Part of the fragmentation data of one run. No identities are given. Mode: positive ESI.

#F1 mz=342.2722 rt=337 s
- 131.0067 42
- 153.0936 38
- 158.1180 37
- 197.0574 44
- 224.7917 44
- 243.1718 38
- 250.8911 41
- 256.2403 42
- 299.1651 100
- 320.1638 44
- 323.2121 62
- 325.2439 41
- 334.1947 51
- 340.2906 47

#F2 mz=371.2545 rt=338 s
- 129.0912 53
- 171.1014 71
- 173.1012 63
- 199.1103 63
- 209.0429 59
- 240.2290 55
- 268.2633 58
- 285.9418 68
- 313.1766 55
- 327.2315 57
- 349.1395 84
- 349.7757 59
- 356.2997 59
- 369.2609 100

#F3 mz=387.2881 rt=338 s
- 136.9214 97
- 151.0957 80
- 165.0910 81
- 189.1622 85
- 225.1021 76
- 242.1084 81
- 264.1077 83
- 286.1168 95
- 326.3134 100
- 341.1179 80
- 358.2265 76
- 370.2698 85
- 371.2432 97
- 385.0391 78

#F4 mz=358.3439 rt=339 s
- 91.0895 32
- 120.0851 32
- 121.1145 33
- 129.0685 43
- 134.8774 33
- 140.9937 33
- 162.8828 31
- 199.1327 40
- 297.2047 32
- 309.3388 33
- 322.3116 100
- 323.2511 31
- 335.1700 35
- 340.3146 50

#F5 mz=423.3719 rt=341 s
- 97.0629 40
- 141.1190 41
- 144.0777 41
- 166.1347 46
- 184.1270 50
- 188.0798 41
- 193.1628 41
- 207.0279 45
- 239.1202 41
- 320.2946 100
- 321.2964 85
- 340.2133 41
- 421.2474 53
- 421.2571 47

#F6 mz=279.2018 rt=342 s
- 115.0385 93
- 115.0918 47
- 115.1388 36
- 119.0853 100
- 170.1136 64
- 217.1565 95
- 219.1376 45
- 221.0300 69
- 245.0497 82
- 245.2210 93
- 263.2351 87
- 277.1696 49
- 277.2143 35
- 277.2458 36

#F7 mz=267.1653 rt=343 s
- 98.9719 89
- 119.0189 84
- 155.1093 65
- 170.9998 81
- 176.0645 70
- 177.0906 89
- 184.0107 60
- 198.0949 63
- 223.1563 93
- 231.1854 100
- 233.1962 84
- 239.1969 60
- 251.2093 46
- 265.1401 70

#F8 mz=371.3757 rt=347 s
- 129.0549 29
- 170.0927 29
- 229.1145 32
- 277.9153 24
- 282.2787 100
- 291.0251 26
- 295.2501 24
- 295.7461 26
- 301.1748 29
- 330.2042 26
- 332.0329 24
- 355.8045 26
- 369.1582 29
- 369.2627 38

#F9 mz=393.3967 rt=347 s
- 113.0703 46
- 134.0927 39
- 210.9026 44
- 263.1283 47
- 278.9480 37
- 279.1774 50
- 303.1917 39
- 320.2942 76
- 321.2929 51
- 327.7425 44
- 333.1762 49
- 349.1130 46
- 362.6731 49
- 391.2434 100

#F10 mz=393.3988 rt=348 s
- 105.0822 20
- 108.0817 18
- 149.0988 20
- 162.9590 21
- 241.0318 17
- 275.0993 17
- 293.2123 21
- 320.2978 100
- 321.2969 29
- 333.1510 18
- 340.1837 21
- 359.1836 19
- 373.1474 20
- 374.1784 17

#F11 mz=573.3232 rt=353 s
- 191.1296 28
- 192.1048 26
- 243.1188 23
- 293.1544 23
- 297.1994 50
- 298.1979 28
- 313.2744 100
- 314.2716 34
- 317.1545 24
- 436.2091 31
- 475.3254 24
- 533.9364 30
- 555.2902 33
- 556.3146 33

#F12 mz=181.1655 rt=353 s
- 111.0794 74
- 119.0624 79
- 121.1030 64
- 122.0559 20
- 137.1263 50
- 140.1042 70
- 140.9630 64
- 142.9619 73
- 143.9630 47
- 159.0727 70
- 163.1472 86
- 165.0565 100
- 167.0928 67
- 171.1091 77

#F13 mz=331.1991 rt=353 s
- 122.9458 49
- 135.0301 51
- 135.1341 62
- 139.1167 50
- 167.1752 53
- 173.1143 49
- 203.1036 62
- 221.0715 51
- 233.0858 75
- 237.2212 84
- 268.2799 62
- 289.1506 100
- 295.2743 51
- 329.1742 57

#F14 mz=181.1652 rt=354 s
- 95.0927 52
- 97.9708 51
- 108.0389 16
- 119.0146 56
- 121.1036 58
- 134.9954 53
- 141.9548 36
- 163.1471 100
- 168.0770 55
- 170.0306 77

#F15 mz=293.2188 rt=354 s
- 98.9720 25
- 109.0210 19
- 110.0959 17
- 143.1095 19
- 160.1342 100
- 161.1350 18
- 191.1710 18
- 205.0938 20
- 211.9446 19
- 220.8673 20
- 252.1345 19
- 255.2408 22
- 279.2376 24
- 291.2007 45

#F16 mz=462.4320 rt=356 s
- 93.0468 71
- 123.0429 72
- 192.1187 85
- 222.9693 69
- 227.1700 71
- 273.9289 89
- 279.1245 68
- 316.0286 86
- 400.4232 77
- 407.3037 100
- 443.3290 69
- 454.7148 69
- 456.0992 98
- 459.9324 71

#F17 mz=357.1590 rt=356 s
- 105.0740 51
- 128.8651 52
- 167.0799 53
- 269.1867 44
- 269.2193 69
- 291.1984 49
- 296.2894 55
- 314.1904 52
- 319.0890 46
- 338.3394 60
- 338.3439 66
- 355.1490 100
- 355.2809 48
- 355.3723 60

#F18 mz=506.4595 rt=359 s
- 171.1377 98
- 235.1574 100
- 253.1781 86
- 255.2279 81
- 268.2948 90
- 292.8852 95
- 295.3220 91
- 301.0057 84
- 347.1600 88
- 367.4413 81
- 388.1573 90
- 440.1748 79
- 452.2141 90
- 503.2693 86

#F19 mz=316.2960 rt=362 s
- 106.0861 58
- 127.8999 58
- 132.8488 54
- 201.0439 61
- 203.1063 52
- 250.1914 49
- 253.1812 55
- 257.2188 63
- 262.9959 64
- 299.1888 81
- 301.2079 52
- 308.1462 89
- 314.2301 100
- 314.2828 61

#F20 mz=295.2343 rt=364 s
- 105.0699 24
- 119.9434 21
- 142.1290 31
- 160.1366 100
- 161.1324 21
- 162.1394 24
- 167.1390 24
- 199.1663 31
- 219.0461 23
- 219.2081 20
- 237.2219 21
- 255.2343 21
- 257.2476 26
- 293.2400 69

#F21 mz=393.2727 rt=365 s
- 121.1047 42
- 150.0309 47
- 155.0101 46
- 157.0036 44
- 256.1348 46
- 307.1655 45
- 312.1382 45
- 320.2946 52
- 334.1461 50
- 336.0887 44
- 352.1278 44
- 383.7043 56
- 390.7218 42
- 391.1901 100

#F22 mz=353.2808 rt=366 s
- 131.0976 32
- 141.1237 33
- 149.0939 34
- 151.1127 38
- 158.9647 32
- 197.0543 34
- 219.2108 45
- 261.2208 100
- 298.1914 41
- 308.1393 36
- 313.1819 92
- 314.1830 49
- 331.1913 34
- 351.1874 35

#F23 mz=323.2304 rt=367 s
- 145.0538 52
- 163.0682 58
- 163.9588 47
- 174.1290 56
- 233.0807 61
- 253.1212 47
- 264.1689 50
- 275.1982 59
- 277.1064 73
- 279.1443 71
- 285.2789 64
- 320.2310 53
- 321.1113 65
- 321.2415 100

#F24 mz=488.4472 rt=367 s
- 109.1145 70
- 130.0652 92
- 177.1097 89
- 240.9947 69
- 270.0002 100
- 279.1908 73
- 287.9979 68
- 307.0678 66
- 313.2608 100
- 335.0970 70
- 360.2253 77
- 378.3513 76
- 422.3101 64
- 486.3786 77

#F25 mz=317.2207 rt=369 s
- 91.0514 33
- 97.0981 35
- 106.0636 35
- 159.0374 30
- 160.1185 43
- 201.1456 34
- 220.2760 31
- 227.1038 28
- 232.1429 41
- 239.0584 42
- 254.2527 45
- 278.1841 30
- 295.1920 30
- 315.2250 100

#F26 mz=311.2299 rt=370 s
- 92.0511 47
- 112.9222 42
- 129.1159 45
- 135.0441 100
- 149.1349 54
- 153.0957 39
- 160.1335 41
- 162.1038 44
- 216.1252 47
- 249.1756 44
- 271.1721 45
- 292.0920 41
- 309.1251 41
- 309.1713 56

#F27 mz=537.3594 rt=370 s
- 95.0907 86
- 133.0943 77
- 146.0910 100
- 213.1658 89
- 232.2155 75
- 275.1974 82
- 360.2251 80
- 373.2356 94
- 385.6945 82
- 413.1583 83
- 450.2523 77
- 481.8904 80
- 495.2892 77
- 535.3191 75

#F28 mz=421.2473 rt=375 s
- 121.0992 82
- 241.0042 80
- 245.2210 75
- 253.1404 75
- 277.9156 84
- 321.1401 96
- 325.9152 76
- 344.1597 100
- 365.1164 78
- 368.2738 80
- 376.3182 80
- 387.9459 89
- 411.7321 96
- 419.2732 91

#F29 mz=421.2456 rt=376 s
- 252.2260 72
- 257.2190 66
- 261.1919 66
- 285.1379 84
- 318.1583 78
- 337.2354 86
- 339.1494 81
- 341.3116 84
- 359.6893 67
- 360.7015 75
- 377.2297 83
- 383.2057 100
- 388.1810 81
- 418.3119 67

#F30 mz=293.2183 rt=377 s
- 114.0033 26
- 133.1013 24
- 142.1230 29
- 147.9200 23
- 160.1342 100
- 161.1349 24
- 162.1419 31
- 163.1418 23
- 207.1364 24
- 210.1143 24
- 234.1453 23
- 247.2099 27
- 273.1782 23
- 277.1793 27

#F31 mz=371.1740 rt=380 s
- 127.8572 24
- 268.1525 28
- 280.3058 23
- 283.2630 100
- 311.2141 26
- 311.3088 46
- 315.2009 28
- 327.1899 33
- 328.1990 67
- 335.2099 24
- 348.1915 25
- 368.3533 45
- 369.2611 29
- 369.3573 40

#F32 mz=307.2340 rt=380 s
- 110.0078 44
- 126.1102 42
- 126.9788 47
- 165.9858 42
- 208.1372 33
- 213.0496 46
- 263.9553 37
- 264.1655 37
- 267.0749 51
- 267.1887 34
- 305.1631 100
- 305.2086 40
- 305.2500 49
- 305.2883 33

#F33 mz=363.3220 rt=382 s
- 78.0240 58
- 133.0853 56
- 192.1104 58
- 195.1232 56
- 205.1251 57
- 218.1517 61
- 266.9548 64
- 276.1269 63
- 303.2300 100
- 312.7188 65
- 322.1786 56
- 325.2148 69
- 347.2404 59
- 361.2304 61

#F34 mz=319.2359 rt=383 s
- 111.1193 84
- 150.1626 72
- 168.9501 52
- 169.1157 72
- 183.0968 68
- 221.2252 68
- 263.2318 67
- 268.1429 72
- 286.1772 52
- 301.2095 52
- 310.7896 100
- 317.1084 67
- 317.1687 75
- 317.2099 52

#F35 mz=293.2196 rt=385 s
- 107.9204 29
- 109.1145 28
- 110.0708 33
- 140.1184 27
- 155.1465 30
- 160.1344 100
- 161.1377 28
- 211.0993 30
- 218.1017 39
- 223.0880 33
- 227.1279 27
- 232.2157 28
- 237.1147 27
- 261.1115 29

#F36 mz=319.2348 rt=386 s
- 121.0620 40
- 131.0294 46
- 131.0886 44
- 186.9244 44
- 201.1401 54
- 203.1405 46
- 241.0010 39
- 279.0547 34
- 297.1787 48
- 298.6764 37
- 299.2648 39
- 301.2055 100
- 302.2260 38
- 317.2029 97

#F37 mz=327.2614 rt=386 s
- 121.1014 55
- 137.1357 99
- 160.0103 70
- 163.1064 61
- 168.9760 59
- 177.1596 60
- 213.0644 49
- 263.2416 59
- 265.0042 51
- 267.1695 49
- 274.3111 52
- 285.2758 100
- 312.3286 84
- 325.2355 83

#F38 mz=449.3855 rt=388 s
- 121.0619 100
- 133.0899 46
- 170.1992 51
- 201.1513 56
- 254.1608 73
- 291.1950 59
- 351.2136 49
- 387.2562 46
- 392.0487 46
- 404.2312 48
- 406.1781 48
- 446.4219 65
- 447.2300 46
- 447.2854 46

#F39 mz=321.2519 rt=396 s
- 88.9784 38
- 111.0690 38
- 139.0041 48
- 140.0219 47
- 167.0877 53
- 175.0732 46
- 180.9144 46
- 191.1785 46
- 251.9102 51
- 273.1982 52
- 282.1417 53
- 283.2526 44
- 319.2259 100
- 319.3167 41

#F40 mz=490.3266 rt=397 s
- 276.1502 30
- 374.2173 33
- 384.3873 34
- 389.2760 29
- 406.2507 37
- 428.2821 31
- 443.2203 29
- 450.3672 30
- 457.8119 55
- 483.3297 38
- 487.3569 100
- 487.8279 49
- 488.3300 59
- 488.4270 37

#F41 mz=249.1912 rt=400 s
- 107.0890 37
- 109.0980 69
- 135.0764 19
- 145.1020 53
- 191.1860 75
- 209.0795 60
- 229.1601 26
- 230.1554 100
- 232.0796 65
- 233.1540 68
- 247.1259 60
- 247.2417 52

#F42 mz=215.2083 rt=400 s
- 80.1104 66
- 88.9276 81
- 105.8610 61
- 116.0568 28
- 123.1168 78
- 147.1106 54
- 156.0739 69
- 164.1911 36
- 171.0911 67
- 179.0454 51
- 187.1313 52
- 189.0884 100
- 209.0775 64
- 213.0733 73

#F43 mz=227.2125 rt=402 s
- 95.0850 21
- 100.0739 20
- 111.0814 21
- 112.1223 21
- 114.0268 22
- 122.9657 19
- 129.9519 18
- 139.1087 19
- 141.9809 18
- 149.1326 20
- 171.1483 21
- 191.1807 80
- 209.1898 100
- 210.1935 37

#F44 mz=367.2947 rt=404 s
- 150.9734 55
- 206.0696 57
- 209.0888 50
- 278.0582 47
- 281.1430 55
- 303.1469 48
- 317.1936 69
- 324.1714 52
- 349.2550 52
- 353.1670 56
- 356.0038 47
- 365.1385 100
- 365.2430 48
- 365.3008 57

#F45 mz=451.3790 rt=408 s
- 120.1376 86
- 133.0908 78
- 167.9559 65
- 175.1075 66
- 253.0488 66
- 262.1677 61
- 283.1771 100
- 313.1627 62
- 341.2715 89
- 342.2428 63
- 385.2971 66
- 423.3297 75
- 431.2899 62
- 435.3372 77

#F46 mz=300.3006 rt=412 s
- 135.0299 77
- 135.0600 80
- 173.0905 75
- 174.0580 72
- 182.1688 98
- 213.1919 93
- 239.2307 100
- 243.2551 95
- 246.1409 79
- 263.2380 75
- 264.2334 80
- 283.2656 92
- 298.2507 79
- 298.2738 89

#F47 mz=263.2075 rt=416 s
- 117.0710 34
- 135.0811 29
- 136.0452 53
- 139.1286 50
- 141.1429 41
- 148.9581 45
- 160.1465 42
- 167.1085 49
- 212.9427 10
- 222.0789 31
- 222.1976 10
- 243.1409 6
- 245.2338 31
- 261.1333 100

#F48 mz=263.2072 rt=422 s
- 97.0667 51
- 123.0848 51
- 131.0863 40
- 142.1208 50
- 150.1359 45
- 161.1299 52
- 210.1404 44
- 223.0999 35
- 223.2069 42
- 236.2085 40
- 245.2315 35
- 247.1256 35
- 247.2069 41
- 261.1268 100

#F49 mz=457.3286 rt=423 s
- 93.0679 53
- 131.1548 52
- 159.0753 77
- 175.0364 52
- 208.1088 64
- 217.1067 55
- 230.2278 87
- 331.0732 56
- 357.2969 59
- 400.9333 70
- 413.3086 65
- 429.2707 60
- 454.3034 77
- 455.2824 100

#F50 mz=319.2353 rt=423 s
- 121.9901 44
- 129.1116 14
- 139.0018 38
- 143.1453 45
- 183.1723 43
- 225.2216 33
- 241.1556 57
- 279.1745 49
- 281.1899 34
- 297.1648 41
- 317.0839 41
- 317.2070 100
- 317.3533 20

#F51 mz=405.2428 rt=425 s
- 149.0964 12
- 237.1331 13
- 245.8103 18
- 263.1608 12
- 295.2366 13
- 315.1659 13
- 323.1653 14
- 325.2716 100
- 326.2669 19
- 342.8317 16
- 362.7889 16
- 371.7879 14
- 403.1956 12
- 405.2466 20

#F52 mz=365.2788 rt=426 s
- 124.9886 63
- 185.0163 55
- 199.0006 59
- 254.8370 75
- 284.3251 60
- 285.1339 93
- 285.1714 63
- 287.1677 71
- 303.1398 94
- 321.2004 59
- 325.2255 65
- 339.0833 64
- 363.2549 100
- 363.2973 58

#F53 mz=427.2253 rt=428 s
- 147.1127 51
- 203.1544 74
- 273.2176 53
- 311.3018 53
- 318.2184 49
- 324.3226 98
- 360.7087 53
- 363.7691 71
- 366.2672 53
- 382.2320 49
- 386.1646 51
- 412.3698 57
- 425.2103 88
- 425.3002 100

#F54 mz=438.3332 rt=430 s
- 95.0828 63
- 109.1060 70
- 159.1150 68
- 206.1235 64
- 208.2145 67
- 295.2428 71
- 330.2037 84
- 339.2550 62
- 345.6852 64
- 380.2847 62
- 400.2032 74
- 403.1348 75
- 421.3421 100
- 436.3121 66

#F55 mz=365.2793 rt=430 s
- 93.0714 77
- 124.9861 92
- 129.9378 90
- 135.0366 61
- 166.9509 100
- 187.0190 67
- 223.0993 66
- 312.1973 69
- 321.6992 95
- 323.2252 66
- 323.2502 62
- 347.3224 69
- 363.1691 61
- 363.2791 61

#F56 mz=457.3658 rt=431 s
- 165.1379 78
- 172.8913 75
- 231.2124 80
- 237.1478 78
- 249.1187 81
- 254.1411 100
- 259.2074 77
- 287.2615 81
- 301.2260 97
- 309.2155 83
- 327.2232 77
- 335.1692 95
- 433.1003 95
- 440.3701 80

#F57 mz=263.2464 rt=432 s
- 109.1060 26
- 133.1033 29
- 136.1281 34
- 143.0044 17
- 145.0799 27
- 145.0991 26
- 166.9844 22
- 197.1210 28
- 221.0383 27
- 245.2204 20
- 261.1292 100
- 261.2138 29

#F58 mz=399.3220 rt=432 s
- 229.0298 54
- 240.9699 50
- 258.0233 52
- 267.2209 48
- 270.1077 50
- 306.1229 49
- 310.3163 60
- 312.3049 60
- 326.2090 50
- 327.3062 55
- 338.3429 49
- 382.7842 48
- 384.2769 56
- 397.2778 100

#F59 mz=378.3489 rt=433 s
- 126.0542 56
- 132.0860 53
- 220.7782 52
- 246.1782 61
- 253.2000 57
- 285.7863 53
- 312.9681 66
- 337.0763 57
- 345.0825 56
- 350.3222 68
- 356.7641 100
- 357.2847 59
- 363.3012 56
- 371.6505 53

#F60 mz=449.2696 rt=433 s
- 124.8484 8
- 133.0805 9
- 151.1492 8
- 241.9747 10
- 289.2045 9
- 309.0129 13
- 342.2602 8
- 362.1916 10
- 369.2944 100
- 370.3018 12
- 371.3009 13
- 428.1080 9
- 429.7649 9
- 447.2690 13

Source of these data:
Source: Homo sapiens
Mass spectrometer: maXis
Material: skin swab
Extract: ethanol-water (1:1)
Method: electrospray ionization (positive), C18 reverse phase, maXis Impact
Clinical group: healthy
Data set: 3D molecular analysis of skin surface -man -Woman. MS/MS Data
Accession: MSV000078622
